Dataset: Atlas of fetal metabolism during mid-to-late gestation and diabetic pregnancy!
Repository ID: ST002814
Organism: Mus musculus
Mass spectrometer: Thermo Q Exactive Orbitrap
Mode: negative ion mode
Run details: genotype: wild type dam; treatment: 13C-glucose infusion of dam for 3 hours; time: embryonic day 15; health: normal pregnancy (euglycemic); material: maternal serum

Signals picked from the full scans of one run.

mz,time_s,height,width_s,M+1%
82.5083,531,7.9e4,28,-
239.1390,531,7.5e4,68,-
80.9632,531,5.2e4,37,-
337.0184,534,5.4e5,37,-
705.0880,534,4.5e5,28,38
145.0364,534,4.4e5,37,-
329.5310,534,4.2e5,21,-
168.0048,534,3.8e5,28,-
90.9697,534,3.6e5,46,-
72.7706,534,3.5e5,34,-
273.0720,534,2.4e5,27,-
627.1107,534,2.2e5,27,55
329.0786,534,2.2e5,34,-
284.0313,534,2.0e5,37,-
183.9906,534,1.7e5,27,-
91.2425,534,1.4e5,21,-
155.9693,534,1.2e5,28,-
140.0006,534,1.2e5,40,-
292.1369,534,1.1e5,21,-
71.4543,534,9.1e4,28,-
269.0086,534,9.0e4,33,-
78.2630,534,8.1e4,31,-
184.9553,534,7.5e4,19,-
114.0542,534,6.6e4,31,-
184.9321,534,6.1e4,55,-
112.9840,534,5.6e4,138,-
159.1123,534,4.3e4,40,-
708.0535,537,5.5e5,15,46
543.5364,537,4.5e5,15,45
96.9570,537,4.2e5,9,-
535.0461,537,3.9e5,15,54
329.0668,537,3.6e5,18,-
329.0611,537,3.3e5,37,-
164.0232,537,2.9e5,18,-
96.9423,537,2.9e5,18,-
700.0643,537,2.5e5,15,-
163.9947,537,2.5e5,12,-
311.0182,537,2.5e5,34,-
378.0178,537,2.4e5,12,-
96.9712,537,2.2e5,24,-
164.0213,537,2.1e5,34,-
291.1134,537,2.1e5,18,-
244.0004,537,1.9e5,31,-
221.0590,537,1.5e5,18,-
757.5431,537,1.4e5,15,-
96.9576,540,4.1e5,12,-
103.0020,540,4.1e5,15,-
592.0235,540,3.9e5,15,59
96.9778,540,3.5e5,12,-
98.9723,540,3.1e5,24,-
84.0075,540,2.7e5,418,-
291.1090,540,1.9e5,43,-
839.0402,540,1.6e5,18,-
761.0343,540,1.6e5,12,-
84.1172,540,1.5e5,12,-
470.9528,540,1.3e5,15,-
448.9873,540,1.3e5,27,-
749.0524,540,1.2e5,12,-
152.9255,540,9.9e4,21,-
256.2352,540,8.6e4,124,-
277.0322,540,8.4e4,15,-
328.8766,543,5.7e5,43,-
622.9580,543,4.4e5,24,-
140.9157,543,3.8e5,18,-
509.0039,543,3.7e5,21,25
509.0911,543,3.4e5,18,-
163.9962,543,2.9e5,40,-
329.0731,543,2.9e5,52,-
164.0266,543,2.6e5,21,-
291.1219,543,1.8e5,37,-
313.1992,543,1.7e5,31,-
123.0415,543,1.4e5,40,-
427.1066,543,1.2e5,12,-
122.9053,543,1.2e5,15,-
427.2397,543,1.2e5,15,-
330.1921,543,1.1e5,15,-
952.9948,543,1.1e5,18,-
196.9494,543,1.1e5,12,-
156.0727,543,1.1e5,31,-
163.0234,543,9.9e4,18,-
156.0438,543,9.3e4,31,-
183.0288,543,8.7e4,43,-
450.9718,543,8.1e4,15,-
431.0141,543,7.4e4,51,-
141.9796,543,7.2e4,31,-
606.9807,543,7.0e4,21,-
96.9579,546,4.0e5,15,-
328.9902,546,3.7e5,46,-
463.0497,546,3.0e5,15,35
96.9614,546,1.4e5,12,-
258.9906,546,1.2e5,37,-
449.0249,546,7.6e4,18,-
134.0374,546,4.0e4,18,-
133.0176,549,3.6e5,27,-
71.0123,549,3.2e5,21,-
132.9920,549,2.2e5,12,-
236.9867,549,1.6e5,12,-
182.9699,549,7.4e4,45,-
444.9783,549,6.9e4,21,-
114.9691,549,6.9e4,15,-
